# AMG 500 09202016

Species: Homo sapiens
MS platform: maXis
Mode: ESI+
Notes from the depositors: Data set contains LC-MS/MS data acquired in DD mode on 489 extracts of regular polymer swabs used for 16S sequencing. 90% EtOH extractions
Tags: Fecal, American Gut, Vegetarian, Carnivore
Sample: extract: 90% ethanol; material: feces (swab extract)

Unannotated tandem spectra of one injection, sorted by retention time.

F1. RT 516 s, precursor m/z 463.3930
(98.984 999)
(116.994 106)
(461.378 114)

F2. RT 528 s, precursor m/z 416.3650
(123.081 49)
(150.067 89)
(151.075 568)
(152.080 57)
(177.089 48)
(191.107 115)
(205.123 41)
(416.365 999)

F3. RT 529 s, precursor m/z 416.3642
(123.081 48)
(150.068 85)
(151.075 592)
(152.079 68)
(177.091 52)
(191.107 117)
(205.122 34)
(416.364 999)

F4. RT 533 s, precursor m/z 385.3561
(97.065 39)
(132.078 27)
(132.827 29)
(146.086 25)
(159.094 72)
(160.100 115)
(161.103 31)
(173.108 123)
(174.118 44)
(175.149 26)
(186.083 27)
(187.125 23)
(198.085 28)
(231.109 25)
(295.238 25)
(354.282 70)
(356.308 31)
(370.311 134)
(371.315 88)
(383.284 33)
(383.354 52)
(385.357 999)

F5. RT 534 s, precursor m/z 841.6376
(227.201 13)
(228.203 11)
(233.177 5)
(255.231 79)
(256.237 45)
(257.237 6)
(283.263 49)
(284.269 42)
(285.277 9)
(297.278 76)
(298.280 5)
(311.294 102)
(312.298 24)
(557.364 6)
(585.397 5)
(613.430 8)
(837.695 35)
(838.672 11)
(839.689 6)
(841.638 999)

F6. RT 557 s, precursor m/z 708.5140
(184.070 88)
(251.049 130)
(307.113 40)
(327.078 319)
(328.084 82)
(383.140 171)
(384.149 59)
(439.204 472)
(440.206 149)
(495.266 794)
(496.272 153)
(497.273 47)
(551.328 205)
(552.334 73)
(607.389 190)
(608.394 54)
(663.457 999)
(664.460 345)
(665.462 113)
(708.513 128)

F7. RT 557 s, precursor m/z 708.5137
(167.069 51)
(184.075 64)
(251.047 137)
(327.078 340)
(328.085 88)
(383.144 120)
(439.203 483)
(440.212 102)
(495.265 988)
(496.273 267)
(551.330 279)
(552.328 65)
(607.394 330)
(608.397 84)
(663.456 999)
(664.455 536)
(665.459 114)
(705.517 42)
(708.503 178)

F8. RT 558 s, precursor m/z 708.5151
(184.071 171)
(186.122 76)
(251.050 140)
(252.051 73)
(283.255 98)
(327.077 248)
(383.138 154)
(439.199 203)
(440.203 135)
(440.366 58)
(495.260 537)
(496.270 87)
(551.332 131)
(552.324 69)
(607.386 189)
(608.403 103)
(663.451 999)
(664.460 324)
(665.460 167)
(705.495 67)
(706.491 65)
(706.602 58)

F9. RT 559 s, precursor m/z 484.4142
(130.073 12)
(134.060 30)
(148.077 74)
(153.163 15)
(176.074 14)
(190.090 17)
(201.080 14)
(203.094 29)
(204.105 55)
(205.103 29)
(218.117 278)
(219.127 136)
(221.131 13)
(244.164 12)
(269.232 15)
(272.163 12)
(317.316 13)
(469.379 13)
(481.270 12)
(481.437 42)
(484.414 999)

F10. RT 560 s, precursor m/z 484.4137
(148.073 38)
(149.082 87)
(204.102 64)
(218.118 511)
(219.127 78)
(325.086 23)
(482.427 41)
(484.413 999)

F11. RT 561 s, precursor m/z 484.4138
(146.098 16)
(148.076 51)
(149.082 80)
(162.090 23)
(163.101 21)
(167.174 14)
(175.097 16)
(176.074 43)
(204.100 129)
(205.103 17)
(218.116 322)
(219.123 146)
(256.179 16)
(368.313 17)
(401.376 17)
(442.451 16)
(469.464 27)
(472.974 31)
(481.434 19)
(482.372 16)
(482.441 24)
(484.414 999)

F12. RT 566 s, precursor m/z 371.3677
(81.071 435)
(93.074 186)
(95.086 709)
(97.100 150)
(109.099 314)
(111.117 223)
(121.100 172)
(123.115 428)
(125.133 259)
(135.116 145)
(137.134 278)
(147.119 133)
(149.134 409)
(151.147 99)
(163.149 363)
(165.164 169)
(177.167 322)
(193.199 109)
(205.197 99)
(207.208 293)
(221.224 133)
(371.370 999)

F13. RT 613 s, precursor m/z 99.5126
(74.937 155)
(76.933 144)
(79.000 174)
(88.006 191)
(97.010 999)
(98.009 293)

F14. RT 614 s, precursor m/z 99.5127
(74.937 57)
(78.999 55)
(87.003 64)
(88.004 210)
(96.009 197)
(97.010 999)
(98.007 79)

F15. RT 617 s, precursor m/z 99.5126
(77.998 77)
(87.005 850)
(87.070 83)
(88.005 189)
(90.951 65)
(92.999 55)
(95.985 52)
(96.010 999)
(97.009 607)
(98.010 158)

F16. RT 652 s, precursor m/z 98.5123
(78.000 177)
(87.005 439)
(90.946 327)
(94.954 89)
(95.014 280)
(96.009 999)
(96.063 70)

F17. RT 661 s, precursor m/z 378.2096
(131.986 116)
(144.993 119)
(152.963 105)
(165.002 177)
(177.013 113)
(179.053 111)
(229.069 214)
(237.062 124)
(267.187 132)
(275.075 142)
(278.801 105)
(283.116 116)
(297.111 124)
(322.351 113)
(333.156 179)
(335.163 224)
(336.169 366)
(337.187 177)
(351.161 127)
(353.182 200)
(355.190 999)
(356.202 314)

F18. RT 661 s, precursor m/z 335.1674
(131.089 190)
(149.002 170)
(151.093 220)
(183.011 190)
(201.020 280)
(205.070 190)
(224.004 180)
(240.834 200)
(254.882 220)
(258.114 175)
(281.085 175)
(282.885 365)
(284.110 190)
(286.885 175)
(291.137 245)
(293.886 175)
(298.877 195)
(303.908 185)
(315.261 200)
(316.227 185)
(333.143 529)
(335.164 999)

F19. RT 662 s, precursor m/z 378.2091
(163.019 88)
(166.983 58)
(167.008 60)
(171.009 60)
(174.000 73)
(183.010 94)
(203.049 76)
(220.978 60)
(279.090 78)
(332.132 89)
(333.165 86)
(334.162 136)
(335.165 385)
(335.843 62)
(336.164 182)
(337.185 107)
(352.176 86)
(353.171 195)
(354.181 65)
(354.836 62)
(355.194 999)
(356.193 185)

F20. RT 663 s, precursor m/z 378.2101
(167.976 128)
(173.994 141)
(180.979 131)
(182.000 131)
(210.018 128)
(226.906 158)
(269.082 128)
(270.085 122)
(289.857 174)
(329.860 125)
(331.226 135)
(332.156 289)
(333.150 207)
(334.153 559)
(335.096 125)
(335.165 706)
(337.182 164)
(352.180 131)
(353.171 378)
(353.847 164)
(355.197 999)
(356.194 339)

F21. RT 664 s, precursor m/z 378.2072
(83.087 80)
(113.971 100)
(145.001 110)
(147.997 80)
(188.019 83)
(195.035 113)
(213.170 93)
(226.896 103)
(236.040 88)
(248.903 90)
(261.071 88)
(284.925 93)
(314.830 83)
(335.167 439)
(347.846 85)
(350.186 83)
(352.887 83)
(353.200 88)
(353.887 100)
(355.192 999)
(356.205 98)
(356.767 88)

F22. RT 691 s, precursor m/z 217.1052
(157.082 95)
(177.122 105)
(179.134 36)
(215.089 100)
(217.106 999)

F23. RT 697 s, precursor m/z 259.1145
(179.144 760)
(203.882 999)
(221.146 630)
(235.019 738)
(235.868 760)
(240.271 652)

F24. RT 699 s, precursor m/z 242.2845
(85.104 75)
(97.081 59)
(100.120 43)
(135.116 33)
(204.892 46)
(208.126 48)
(222.107 35)
(242.282 999)

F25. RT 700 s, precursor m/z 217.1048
(186.104 65)
(217.104 999)

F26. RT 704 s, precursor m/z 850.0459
(175.991 73)
(245.940 92)
(246.924 70)
(247.934 48)
(248.915 46)
(249.907 43)
(283.261 60)
(431.939 41)
(543.963 53)
(563.970 79)
(655.970 52)
(675.979 123)
(808.001 999)
(809.003 268)
(850.049 72)

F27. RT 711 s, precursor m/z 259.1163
(89.054 146)
(118.084 142)
(121.108 178)
(126.103 166)
(135.146 77)
(230.250 109)
(231.877 113)
(259.117 999)

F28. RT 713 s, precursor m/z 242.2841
(190.870 48)
(242.283 999)

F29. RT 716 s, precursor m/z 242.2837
(99.119 54)
(141.131 62)
(223.168 85)
(225.183 67)
(242.282 999)

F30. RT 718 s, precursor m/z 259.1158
(175.144 36)
(242.719 105)
(259.112 999)
